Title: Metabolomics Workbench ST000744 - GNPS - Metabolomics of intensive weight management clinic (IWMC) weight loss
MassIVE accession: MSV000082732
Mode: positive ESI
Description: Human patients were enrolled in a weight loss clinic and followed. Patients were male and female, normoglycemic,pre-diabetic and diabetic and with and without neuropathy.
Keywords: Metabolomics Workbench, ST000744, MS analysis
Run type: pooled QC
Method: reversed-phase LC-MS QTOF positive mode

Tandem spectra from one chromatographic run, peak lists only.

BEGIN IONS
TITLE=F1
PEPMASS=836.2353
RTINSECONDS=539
184.072 6
186.084 1
222.095 1
281.052 2
282.048 1
283.050 2
343.007 1
355.058 1
355.076 2
356.072 5
357.065 7
358.069 3
359.070 1
429.363 1
429.380 1
431.089 1
521.445 1
537.452 1
547.481 1
548.461 1
549.491 1
562.455 1
563.458 1
565.483 1
575.485 2
575.507 1
577.500 1
652.583 1
653.566 1
653.604 2
776.604 2
777.585 6
777.637 1
819.192 1
819.695 2
836.241 100
END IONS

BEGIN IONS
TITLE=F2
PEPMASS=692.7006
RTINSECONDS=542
59.063 8
301.143 24
302.144 17
348.179 3
413.265 58
414.269 79
460.299 4
634.656 4
692.703 100
END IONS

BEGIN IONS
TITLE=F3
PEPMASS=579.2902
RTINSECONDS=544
301.141 100
579.292 17
END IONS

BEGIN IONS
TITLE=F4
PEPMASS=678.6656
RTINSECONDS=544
264.274 8
292.299 4
310.316 4
368.397 3
369.353 5
381.319 3
580.535 4
580.557 3
642.638 3
660.664 63
661.455 8
678.675 100
END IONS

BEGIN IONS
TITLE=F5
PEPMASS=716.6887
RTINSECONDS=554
59.063 17
716.691 100
END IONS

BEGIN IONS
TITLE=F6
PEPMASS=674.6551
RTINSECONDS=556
359.346 13
639.621 100
674.655 20
END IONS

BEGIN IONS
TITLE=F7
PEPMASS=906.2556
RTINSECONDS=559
207.033 1
221.084 3
266.999 1
281.051 3
295.103 1
341.019 4
355.069 10
415.037 1
429.088 15
503.110 1
651.146 1
889.230 1
906.259 100
END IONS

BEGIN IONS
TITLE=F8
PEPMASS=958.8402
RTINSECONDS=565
88.113 11
605.547 9
613.491 15
623.507 7
647.506 100
649.518 64
663.456 14
680.617 4
923.687 5
923.726 7
941.727 36
END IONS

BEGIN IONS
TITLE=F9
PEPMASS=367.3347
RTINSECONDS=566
88.113 100
89.116 36
322.314 4
367.334 33
END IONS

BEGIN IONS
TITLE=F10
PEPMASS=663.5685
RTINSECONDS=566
161.131 3
277.217 12
294.216 4
295.227 30
369.352 79
383.132 4
439.200 18
495.265 64
551.327 64
607.389 77
663.566 100
END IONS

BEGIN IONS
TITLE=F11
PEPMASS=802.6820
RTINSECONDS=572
184.073 18
284.296 9
502.396 6
503.412 28
504.514 9
505.427 48
507.443 42
517.423 17
520.511 49
521.455 8
522.522 100
528.401 6
529.420 12
531.438 18
533.460 6
538.520 19
540.540 35
543.447 11
545.463 18
546.537 7
547.468 10
548.540 7
557.453 6
559.472 19
561.491 7
564.530 6
571.470 6
573.487 23
578.522 20
579.522 30
585.480 7
585.501 6
587.499 18
601.516 81
784.753 66
785.666 32
END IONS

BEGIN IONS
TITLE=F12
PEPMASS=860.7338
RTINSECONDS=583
549.485 28
551.503 42
575.502 3
577.517 7
587.465 3
843.701 12
860.725 100
END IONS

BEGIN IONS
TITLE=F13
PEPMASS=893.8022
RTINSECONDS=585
201.164 4
285.223 8
311.251 11
312.251 6
337.275 7
547.472 43
548.472 84
571.466 19
572.475 32
573.483 35
574.488 100
578.518 5
594.454 5
594.511 5
595.471 14
596.476 28
597.488 15
598.488 25
600.502 6
602.523 6
619.476 4
620.470 12
620.527 11
621.484 15
622.490 41
624.504 6
647.503 5
648.499 19
858.699 7
876.712 77
890.897 7
END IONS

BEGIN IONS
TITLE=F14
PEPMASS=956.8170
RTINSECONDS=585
88.114 4
794.794 1
871.675 3
873.701 2
874.694 23
898.689 6
947.705 2
956.810 100
END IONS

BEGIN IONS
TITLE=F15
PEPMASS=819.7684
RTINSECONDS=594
519.440 22
520.444 38
521.457 58
522.460 100
523.472 24
524.475 42
545.457 41
546.460 87
547.471 37
548.475 73
549.486 10
550.491 21
573.487 37
574.491 86
575.503 21
576.507 51
601.515 12
602.523 35
604.535 8
784.689 11
802.700 41
817.107 4
END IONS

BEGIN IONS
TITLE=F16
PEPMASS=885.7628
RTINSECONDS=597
59.063 11
586.484 1
588.500 1
867.836 1
868.733 1
868.763 1
882.963 1
885.757 100
END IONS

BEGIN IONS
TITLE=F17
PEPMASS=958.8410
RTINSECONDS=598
88.113 5
876.710 100
900.715 14
END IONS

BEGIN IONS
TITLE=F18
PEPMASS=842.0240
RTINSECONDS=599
88.114 15
184.071 18
250.241 5
552.495 38
554.515 100
577.506 24
599.487 24
599.520 32
824.766 28
END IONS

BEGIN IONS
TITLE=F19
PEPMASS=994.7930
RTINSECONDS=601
88.113 1
116.144 4
269.228 1
385.262 1
429.375 3
599.491 1
603.519 1
647.500 2
649.514 13
649.563 1
671.507 1
695.478 1
695.526 2
876.690 1
876.717 1
876.732 1
925.741 3
926.746 3
941.658 1
959.864 1
977.614 1
977.722 1
977.759 3
994.778 100
END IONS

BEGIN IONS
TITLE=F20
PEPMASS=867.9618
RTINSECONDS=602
88.113 44
523.472 29
549.477 16
550.475 23
551.492 19
552.498 44
553.506 21
563.793 72
564.791 25
564.815 14
565.805 33
573.510 9
577.512 37
578.492 16
578.522 51
579.524 100
580.510 21
580.534 70
594.504 14
597.492 19
599.511 22
601.527 10
611.867 32
612.876 10
799.655 8
799.685 19
832.791 11
849.737 9
850.733 23
850.766 38
END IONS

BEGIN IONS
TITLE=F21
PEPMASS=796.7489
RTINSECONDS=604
495.438 18
496.444 48
497.447 45
521.455 24
522.458 82
523.464 100
524.474 38
525.478 44
549.489 15
550.490 54
551.494 74
552.507 8
553.511 11
577.516 7
578.521 31
579.523 44
779.705 6
END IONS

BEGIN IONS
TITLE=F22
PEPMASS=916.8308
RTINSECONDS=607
88.113 46
601.517 11
603.533 27
605.548 2
899.771 3
916.825 100
END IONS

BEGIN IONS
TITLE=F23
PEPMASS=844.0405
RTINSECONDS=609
149.132 23
264.261 53
523.472 32
547.482 65
549.497 54
571.486 100
577.514 67
587.581 23
826.778 40
END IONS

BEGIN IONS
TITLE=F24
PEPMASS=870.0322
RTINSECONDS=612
184.075 10
233.191 52
237.251 9
264.268 12
265.267 23
266.285 9
523.456 17
523.482 26
549.485 49
551.500 47
571.474 36
573.464 9
573.486 79
575.497 100
577.515 23
586.605 5
587.582 9
588.589 19
588.606 21
597.479 61
599.483 44
599.511 21
601.500 5
601.532 14
603.522 47
853.677 11
853.690 25
853.719 33
853.740 42
END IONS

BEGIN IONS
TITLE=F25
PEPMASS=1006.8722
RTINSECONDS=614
88.113 1
102.128 15
599.515 1
600.495 1
602.518 1
905.749 1
946.679 1
1006.872 100
END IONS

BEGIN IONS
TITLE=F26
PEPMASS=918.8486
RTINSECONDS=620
88.113 34
603.528 3
612.882 5
613.890 74
614.894 60
615.896 3
918.840 100
END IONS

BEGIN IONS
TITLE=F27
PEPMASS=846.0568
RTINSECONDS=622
547.487 22
548.478 22
549.482 47
549.503 18
573.457 22
573.488 63
575.496 100
758.573 9
END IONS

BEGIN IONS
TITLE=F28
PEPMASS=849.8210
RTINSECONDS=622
549.487 27
550.490 47
551.502 43
552.505 69
575.502 67
576.505 100
577.517 20
578.521 40
603.532 5
604.537 11
832.747 7
END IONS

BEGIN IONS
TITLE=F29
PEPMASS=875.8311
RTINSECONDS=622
263.236 11
264.240 5
265.252 5
313.273 5
339.289 4
575.499 70
576.503 90
577.514 66
578.518 89
601.515 73
602.519 100
603.536 18
604.532 31
840.750 10
858.759 58
872.994 8
END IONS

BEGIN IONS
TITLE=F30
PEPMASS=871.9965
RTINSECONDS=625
261.228 15
262.259 18
265.275 15
549.492 11
550.504 18
551.496 50
572.569 8
573.490 78
574.484 73
574.578 19
575.478 15
575.501 89
576.492 26
576.516 36
577.515 8
577.556 8
589.577 6
597.476 8
598.451 12
598.485 100
599.462 8
599.483 8
599.511 65
599.534 8
600.495 41
601.504 72
601.542 8
603.529 8
784.591 9
836.732 14
853.785 35
854.712 7
854.748 53
855.731 14
855.745 21
855.777 9
END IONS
